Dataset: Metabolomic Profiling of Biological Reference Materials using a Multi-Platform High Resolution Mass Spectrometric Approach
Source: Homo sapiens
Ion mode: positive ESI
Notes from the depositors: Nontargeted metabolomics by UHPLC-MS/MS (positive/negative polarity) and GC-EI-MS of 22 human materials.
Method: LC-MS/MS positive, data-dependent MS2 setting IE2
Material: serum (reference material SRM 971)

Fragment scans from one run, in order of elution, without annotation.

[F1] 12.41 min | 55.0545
55.055 / 999 | 53.039 / 357 | 53.003 / 181 | 51.024 / 11

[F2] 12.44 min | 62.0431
62.043 / 999 | 59.521 / 54 | 53.569 / 33

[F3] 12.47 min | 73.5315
55.055 / 999 | 59.521 / 60 | 56.058 / 56 | 68.526 / 34

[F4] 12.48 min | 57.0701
53.003 / 999

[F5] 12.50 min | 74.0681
56.058 / 999 | 59.521 / 379 | 56.050 / 313 | 68.526 / 278 | 71.029 / 189 | 57.034 / 142 | 60.520 / 109

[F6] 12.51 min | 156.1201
105.073 / 999 | 133.104 / 475 | 114.128 / 226 | 77.042 / 134 | 113.964 / 67 | 132.976 / 51 | 121.068 / 51 | 93.037 / 45 | 72.937 / 44 | 123.084 / 42 | 131.974 / 42 | 90.948 / 38

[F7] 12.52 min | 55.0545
55.055 / 999 | 53.039 / 346 | 53.003 / 211 | 53.014 / 28 | 51.023 / 19

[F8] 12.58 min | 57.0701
53.003 / 999

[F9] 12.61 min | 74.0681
56.058 / 999 | 56.050 / 382 | 59.521 / 286 | 71.029 / 232 | 57.034 / 218 | 68.526 / 171 | 60.022 / 100 | 69.027 / 96 | 64.042 / 66 | 58.998 / 65

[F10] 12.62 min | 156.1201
105.073 / 999 | 133.104 / 355 | 77.042 / 102 | 93.036 / 48 | 72.937 / 44 | 132.975 / 39 | 87.063 / 34 | 114.964 / 31 | 113.963 / 31

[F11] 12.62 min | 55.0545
55.055 / 999 | 53.039 / 377 | 53.003 / 171 | 51.023 / 18

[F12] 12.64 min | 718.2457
184.073 / 999 | 104.107 / 158 | 718.246 / 118 | 86.096 / 33

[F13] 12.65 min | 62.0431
62.043 / 999 | 52.160 / 28 | 60.269 / 25

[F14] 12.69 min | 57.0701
53.003 / 999

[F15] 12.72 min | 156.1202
105.073 / 999 | 133.104 / 333 | 77.042 / 68 | 131.974 / 54 | 93.036 / 51 | 114.967 / 48 | 113.963 / 44 | 72.937 / 44 | 132.976 / 40 | 90.947 / 38 | 123.083 / 34

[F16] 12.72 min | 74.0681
56.058 / 999 | 59.521 / 408 | 56.050 / 308 | 71.029 / 271 | 60.520 / 144 | 68.527 / 118 | 57.034 / 98 | 60.022 / 90 | 57.045 / 60 | 62.008 / 52

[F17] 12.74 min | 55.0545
55.054 / 999 | 53.039 / 407 | 53.003 / 205 | 51.023 / 16

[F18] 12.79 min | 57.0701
53.003 / 999

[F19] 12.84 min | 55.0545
55.054 / 999 | 53.039 / 387 | 53.002 / 203 | 51.023 / 17

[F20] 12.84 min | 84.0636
56.050 / 999 | 52.981 / 171

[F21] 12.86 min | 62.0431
62.043 / 999 | 58.334 / 33 | 57.125 / 30

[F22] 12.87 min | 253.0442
62.982 / 999 | 253.043 / 563 | 210.997 / 296 | 111.070 / 32 | 130.832 / 31

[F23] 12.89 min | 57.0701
53.003 / 999

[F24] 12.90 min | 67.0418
65.039 / 999 | 58.086 / 428

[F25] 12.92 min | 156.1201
105.073 / 999 | 133.104 / 340 | 77.042 / 109 | 113.963 / 63 | 132.975 / 43 | 123.084 / 42 | 72.937 / 34

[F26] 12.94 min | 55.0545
55.055 / 999 | 53.039 / 393 | 53.003 / 186

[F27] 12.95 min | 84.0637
56.050 / 999 | 73.907 / 197 | 64.078 / 192

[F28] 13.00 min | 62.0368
62.037 / 999 | 53.749 / 50 | 58.151 / 49 | 57.371 / 47

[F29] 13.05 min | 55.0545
55.055 / 999 | 53.039 / 377 | 53.003 / 180 | 51.023 / 19

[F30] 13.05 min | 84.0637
56.050 / 999 | 60.111 / 254 | 75.292 / 222

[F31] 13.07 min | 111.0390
97.009 / 999 | 88.004 / 644 | 106.015 / 145 | 55.054 / 57 | 109.028 / 57 | 87.004 / 47 | 69.070 / 46 | 83.049 / 37 | 96.009 / 31

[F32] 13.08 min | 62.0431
62.043 / 999 | 60.146 / 38 | 51.463 / 35

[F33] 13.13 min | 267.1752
225.112 / 999 | 249.112 / 628 | 223.132 / 346 | 207.101 / 242 | 205.122 / 126 | 267.176 / 123 | 211.060 / 100 | 165.054 / 70 | 221.117 / 53 | 239.127 / 44

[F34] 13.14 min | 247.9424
247.943 / 999 | 218.154 / 342 | 162.091 / 115 | 206.154 / 36 | 57.070 / 17 | 225.044 / 14 | 198.002 / 12 | 176.069 / 11 | 184.073 / 10

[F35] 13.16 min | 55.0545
55.055 / 999 | 53.039 / 404 | 53.003 / 208 | 51.023 / 23

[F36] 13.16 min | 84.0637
56.050 / 999 | 67.163 / 176 | 66.226 / 152 | 52.411 / 136

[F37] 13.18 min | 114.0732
72.937 / 999 | 90.948 / 577 | 91.057 / 416 | 108.958 / 137 | 73.047 / 112 | 71.029 / 70 | 86.071 / 53 | 72.081 / 47

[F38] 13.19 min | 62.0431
62.043 / 999 | 52.437 / 39

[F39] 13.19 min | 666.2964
184.073 / 999 | 104.107 / 197 | 86.096 / 40

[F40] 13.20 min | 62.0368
62.037 / 999 | 52.150 / 50
